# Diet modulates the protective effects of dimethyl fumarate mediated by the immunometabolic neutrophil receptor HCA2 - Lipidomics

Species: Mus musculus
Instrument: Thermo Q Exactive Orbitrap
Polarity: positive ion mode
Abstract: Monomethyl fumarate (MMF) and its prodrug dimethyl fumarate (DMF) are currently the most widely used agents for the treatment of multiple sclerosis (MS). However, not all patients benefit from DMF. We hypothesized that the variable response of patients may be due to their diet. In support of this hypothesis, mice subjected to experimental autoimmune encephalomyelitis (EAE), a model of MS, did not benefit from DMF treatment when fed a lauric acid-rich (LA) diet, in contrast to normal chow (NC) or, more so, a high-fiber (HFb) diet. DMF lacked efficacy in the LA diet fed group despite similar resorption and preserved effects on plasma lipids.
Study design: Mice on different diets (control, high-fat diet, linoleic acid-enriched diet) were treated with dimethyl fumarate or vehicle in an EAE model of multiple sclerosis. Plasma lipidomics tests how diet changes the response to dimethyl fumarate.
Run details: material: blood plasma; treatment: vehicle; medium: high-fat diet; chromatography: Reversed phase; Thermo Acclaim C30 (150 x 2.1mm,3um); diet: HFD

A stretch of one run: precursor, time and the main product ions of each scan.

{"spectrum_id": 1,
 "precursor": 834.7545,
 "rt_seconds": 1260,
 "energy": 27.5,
 "peaks": [[91.949, 820], [91.955, 538], [95.086, 282], [245.174, 309], [354.135, 350], [834.749, 999]]}

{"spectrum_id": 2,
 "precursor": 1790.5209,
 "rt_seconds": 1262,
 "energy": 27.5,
 "peaks": [[135.117, 60], [149.133, 43], [247.242, 44], [248.245, 23], [265.253, 154], [266.257, 67], [339.290, 49], [340.295, 25], [577.520, 28], [603.536, 887], [604.540, 999], [605.543, 361], [606.546, 36], [625.518, 21], [629.553, 22], [881.756, 67], [905.754, 58], [907.773, 33], [931.775, 211]]}

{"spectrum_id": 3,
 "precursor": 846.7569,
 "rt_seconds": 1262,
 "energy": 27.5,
 "peaks": [[72.052, 111], [81.874, 106], [83.086, 141], [90.895, 109], [91.950, 999], [95.086, 154], [126.154, 121], [526.869, 124], [547.475, 191], [549.489, 170], [575.505, 290]]}

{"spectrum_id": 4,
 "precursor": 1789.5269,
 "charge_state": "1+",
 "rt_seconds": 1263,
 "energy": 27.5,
 "peaks": [[123.117, 21], [135.117, 56], [149.133, 33], [247.243, 47], [265.253, 159], [266.256, 37], [339.291, 39], [577.520, 50], [578.524, 41], [601.521, 20], [603.537, 999], [604.540, 695], [605.543, 116], [629.552, 58], [630.557, 43], [631.566, 25]]}

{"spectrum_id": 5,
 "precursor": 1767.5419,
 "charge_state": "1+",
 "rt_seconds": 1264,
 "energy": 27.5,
 "peaks": [[265.254, 34], [577.521, 96], [578.525, 34], [599.502, 130], [600.507, 36], [603.537, 204], [604.540, 74], [605.544, 25], [625.518, 330], [626.522, 103], [881.760, 690], [882.763, 371], [907.775, 999], [908.779, 544], [933.787, 33]]}

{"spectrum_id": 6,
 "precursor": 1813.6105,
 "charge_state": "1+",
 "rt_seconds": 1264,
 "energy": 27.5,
 "peaks": [[133.101, 22], [135.117, 112], [137.133, 33], [147.117, 24], [149.133, 55], [151.149, 26], [163.148, 24], [165.163, 28], [203.180, 45], [247.243, 56], [263.238, 42], [265.253, 210], [269.224, 25], [293.286, 31], [306.958, 26], [339.291, 101], [341.307, 45], [431.130, 25], [577.521, 155], [578.526, 70], [579.535, 26], [601.522, 265], [603.439, 33], [603.537, 999], [603.637, 34], [604.536, 124], [605.553, 108], [606.560, 59], [629.552, 456], [630.547, 30], [631.568, 222], [653.551, 41], [679.569, 28], [726.988, 27], [1132.592, 27], [1260.167, 29]]}

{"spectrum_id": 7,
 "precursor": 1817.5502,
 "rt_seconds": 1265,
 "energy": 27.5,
 "peaks": [[124.950, 49], [135.117, 112], [159.033, 53], [159.397, 51], [162.876, 59], [231.967, 63], [265.252, 133], [327.232, 67], [360.706, 80], [382.472, 79], [577.523, 161], [602.529, 159], [603.534, 541], [604.543, 622], [605.545, 388], [606.549, 190], [622.648, 89], [625.518, 159], [629.552, 152], [630.558, 217], [631.570, 238], [632.570, 135], [647.507, 109], [653.542, 125], [881.756, 140], [907.769, 352], [908.779, 216], [931.774, 700], [932.780, 462], [957.791, 999], [958.802, 710]]}

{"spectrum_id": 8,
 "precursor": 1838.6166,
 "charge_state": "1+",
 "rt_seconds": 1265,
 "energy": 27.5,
 "peaks": [[131.085, 93], [135.116, 124], [144.971, 85], [161.408, 79], [165.165, 94], [243.211, 129], [265.253, 177], [327.811, 123], [339.291, 186], [393.669, 138], [577.523, 531], [603.537, 999], [604.540, 355], [605.551, 299], [629.552, 201], [631.570, 392], [632.573, 166], [645.826, 163], [679.574, 234], [883.763, 193], [1004.569, 168]]}

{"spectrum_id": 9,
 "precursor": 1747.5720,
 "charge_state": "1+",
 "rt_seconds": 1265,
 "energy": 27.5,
 "peaks": [[135.117, 155], [135.571, 170], [143.422, 171], [177.441, 198], [208.434, 201], [226.608, 235], [232.111, 239], [262.465, 240], [265.253, 216], [551.025, 271], [577.523, 761], [589.521, 418], [591.539, 594], [601.523, 461], [603.537, 999], [613.539, 287], [635.542, 298], [713.150, 326]]}

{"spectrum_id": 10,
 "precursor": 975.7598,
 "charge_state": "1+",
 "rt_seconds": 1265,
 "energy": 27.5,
 "peaks": [[91.948, 97], [91.954, 179], [100.864, 60], [142.018, 42], [210.864, 44], [318.767, 54], [452.846, 50], [453.821, 47], [549.164, 50], [556.666, 55], [603.536, 175], [625.522, 260], [733.857, 52], [907.777, 999]]}

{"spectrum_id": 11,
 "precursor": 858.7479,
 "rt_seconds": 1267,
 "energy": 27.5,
 "peaks": [[64.029, 100], [67.055, 146], [71.086, 377], [83.086, 118], [85.101, 380], [91.951, 272], [95.086, 210], [109.102, 196], [128.070, 105], [158.822, 125], [184.074, 124], [292.338, 112], [422.943, 108], [557.028, 144], [560.763, 130], [561.530, 248], [578.524, 165], [585.073, 143], [601.511, 177], [791.843, 127], [858.756, 999]]}

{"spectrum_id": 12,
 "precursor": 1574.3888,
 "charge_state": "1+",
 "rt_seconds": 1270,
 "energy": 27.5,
 "peaks": [[109.101, 56], [121.101, 80], [135.117, 77], [137.632, 52], [202.767, 79], [265.254, 162], [302.466, 73], [302.811, 79], [342.845, 78], [353.721, 80], [418.612, 86], [577.522, 999], [578.525, 506], [603.536, 553], [604.540, 430], [675.954, 83], [678.125, 88], [1250.775, 121]]}

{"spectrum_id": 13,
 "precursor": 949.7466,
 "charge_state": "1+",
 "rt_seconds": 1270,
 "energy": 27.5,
 "peaks": [[81.070, 39], [91.949, 50], [91.955, 47], [95.086, 31], [97.973, 54], [130.972, 25], [160.024, 23], [175.000, 23], [205.046, 27], [276.942, 29], [360.406, 26], [403.871, 27], [507.680, 26], [577.517, 122], [599.504, 151], [603.535, 65], [625.521, 75], [881.594, 37], [881.761, 999]]}

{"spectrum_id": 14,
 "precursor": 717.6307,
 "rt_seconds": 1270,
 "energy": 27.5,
 "peaks": [[57.070, 253], [61.890, 285], [83.086, 672], [91.948, 499], [91.954, 999], [93.037, 384], [130.127, 338], [149.133, 587], [161.133, 405], [175.149, 397], [190.134, 330], [392.999, 313], [395.370, 352], [396.372, 340]]}

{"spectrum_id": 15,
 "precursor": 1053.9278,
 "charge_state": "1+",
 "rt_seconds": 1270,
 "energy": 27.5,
 "peaks": [[86.097, 62], [91.949, 94], [91.955, 72], [102.134, 22], [125.000, 40], [184.074, 999], [287.000, 22], [795.294, 26], [795.447, 22]]}

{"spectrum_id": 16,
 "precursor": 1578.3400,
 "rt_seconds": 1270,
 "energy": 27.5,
 "peaks": [[158.084, 64], [204.106, 73], [219.716, 83], [236.687, 75], [272.731, 96], [344.830, 92], [352.475, 85], [425.281, 93], [577.525, 105], [599.503, 105], [603.536, 166], [604.541, 181], [605.545, 178], [881.757, 999], [1310.837, 110]]}

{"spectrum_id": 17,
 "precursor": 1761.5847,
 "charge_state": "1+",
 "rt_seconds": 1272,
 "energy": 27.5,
 "peaks": [[121.101, 71], [123.116, 43], [124.539, 35], [124.732, 31], [135.117, 40], [137.133, 49], [138.575, 33], [149.132, 51], [199.378, 39], [217.610, 42], [253.594, 52], [265.254, 165], [272.618, 47], [277.710, 45], [291.771, 48], [339.293, 58], [556.058, 86], [577.521, 693], [578.524, 252], [593.802, 61], [601.522, 323], [602.528, 118], [603.536, 999], [603.625, 89], [604.542, 315], [605.551, 270], [629.556, 68], [714.523, 75]]}

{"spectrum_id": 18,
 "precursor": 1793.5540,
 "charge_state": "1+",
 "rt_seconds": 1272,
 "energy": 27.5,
 "peaks": [[132.377, 73], [151.856, 74], [156.810, 79], [194.312, 101], [228.789, 104], [249.203, 104], [354.167, 135], [441.741, 133], [466.048, 137], [547.711, 138], [560.624, 155], [578.923, 140], [583.675, 136], [604.549, 153], [625.517, 151], [632.398, 134], [881.760, 134], [902.953, 157], [907.772, 999], [908.775, 601], [933.794, 234]]}

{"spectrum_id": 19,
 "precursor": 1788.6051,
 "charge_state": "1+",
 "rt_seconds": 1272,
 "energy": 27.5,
 "peaks": [[125.526, 132], [135.117, 180], [143.438, 155], [152.519, 150], [154.709, 158], [229.546, 180], [245.797, 202], [301.753, 187], [350.849, 210], [461.329, 217], [577.523, 398], [601.522, 518], [603.531, 999], [853.741, 277]]}

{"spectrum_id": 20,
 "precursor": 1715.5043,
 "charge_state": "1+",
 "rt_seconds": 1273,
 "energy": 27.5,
 "peaks": [[130.936, 436], [131.412, 432], [153.609, 438], [190.763, 558], [199.220, 546], [204.103, 499], [227.475, 579], [260.738, 605], [295.381, 707], [381.616, 906], [384.438, 619], [656.531, 807], [855.746, 899], [860.607, 933], [881.759, 949], [905.025, 999], [996.176, 850], [1447.219, 843]]}

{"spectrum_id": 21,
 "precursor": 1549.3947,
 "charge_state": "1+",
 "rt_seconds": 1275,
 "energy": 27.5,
 "peaks": [[152.356, 50], [154.013, 41], [265.252, 98], [386.183, 72], [575.506, 183], [577.521, 999], [579.538, 169], [603.537, 679], [1196.825, 80]]}

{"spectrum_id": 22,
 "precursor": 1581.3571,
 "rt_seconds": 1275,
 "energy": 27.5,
 "peaks": [[116.666, 85], [116.727, 111], [150.766, 113], [419.771, 170], [484.213, 212], [489.857, 166], [568.858, 177], [872.617, 186], [907.774, 999], [908.774, 804]]}

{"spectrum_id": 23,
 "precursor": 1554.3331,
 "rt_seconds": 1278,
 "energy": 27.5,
 "peaks": [[110.831, 77], [112.747, 72], [113.662, 82], [140.471, 100], [144.435, 90], [173.430, 90], [183.453, 90], [216.129, 120], [872.079, 146], [881.762, 999], [1320.060, 165]]}

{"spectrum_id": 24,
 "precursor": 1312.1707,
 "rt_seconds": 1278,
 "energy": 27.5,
 "peaks": [[91.950, 999], [135.118, 155], [253.187, 177], [259.263, 161], [369.352, 480], [370.355, 343], [740.484, 173], [779.276, 195], [1224.956, 224]]}

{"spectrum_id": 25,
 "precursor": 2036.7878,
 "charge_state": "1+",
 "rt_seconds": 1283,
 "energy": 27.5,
 "peaks": [[147.117, 112], [149.133, 43], [161.133, 97], [175.149, 53], [189.164, 35], [203.180, 34], [215.180, 37], [217.195, 23], [219.212, 24], [233.227, 30], [243.211, 53], [247.242, 22], [257.227, 35], [259.243, 44], [273.258, 25], [287.274, 45], [369.353, 999], [370.356, 115]]}

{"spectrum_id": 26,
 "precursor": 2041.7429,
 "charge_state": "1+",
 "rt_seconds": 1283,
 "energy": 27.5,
 "peaks": [[327.230, 424], [328.233, 31], [369.354, 59], [370.356, 26], [695.576, 999], [696.581, 226]]}

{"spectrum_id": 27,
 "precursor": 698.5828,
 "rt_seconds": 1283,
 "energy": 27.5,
 "peaks": [[78.946, 38], [91.952, 179], [327.232, 131], [328.234, 340], [329.237, 270], [330.240, 83], [469.723, 51], [522.390, 49], [698.592, 999]]}

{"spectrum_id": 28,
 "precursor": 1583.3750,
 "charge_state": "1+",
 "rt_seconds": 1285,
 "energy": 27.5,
 "peaks": [[110.589, 22], [122.418, 21], [138.356, 23], [173.189, 26], [266.548, 39], [471.092, 42], [599.504, 76], [604.542, 53], [605.554, 82], [625.516, 62], [626.520, 70], [627.535, 165], [628.542, 113], [725.025, 43], [883.767, 205], [884.775, 261], [909.609, 42], [909.792, 999], [910.793, 944]]}

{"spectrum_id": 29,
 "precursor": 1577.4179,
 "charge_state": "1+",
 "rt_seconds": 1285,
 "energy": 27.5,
 "peaks": [[109.101, 78], [110.461, 36], [120.819, 48], [129.251, 47], [135.117, 77], [155.414, 57], [211.434, 55], [217.981, 63], [265.254, 99], [266.255, 67], [492.045, 73], [577.520, 434], [578.524, 220], [579.541, 229], [580.542, 211], [603.533, 438], [604.543, 253], [605.552, 999], [606.552, 475], [613.595, 84], [631.571, 228], [1386.958, 112]]}

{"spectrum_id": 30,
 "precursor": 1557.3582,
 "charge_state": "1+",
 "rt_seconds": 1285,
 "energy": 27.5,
 "peaks": [[115.033, 32], [162.676, 44], [167.676, 38], [192.950, 49], [199.752, 42], [225.636, 50], [297.946, 51], [315.661, 59], [446.942, 63], [579.539, 95], [599.504, 134], [627.534, 116], [632.147, 65], [683.098, 67], [812.292, 75], [858.759, 111], [883.775, 999], [884.780, 968], [963.965, 84], [968.352, 82]]}
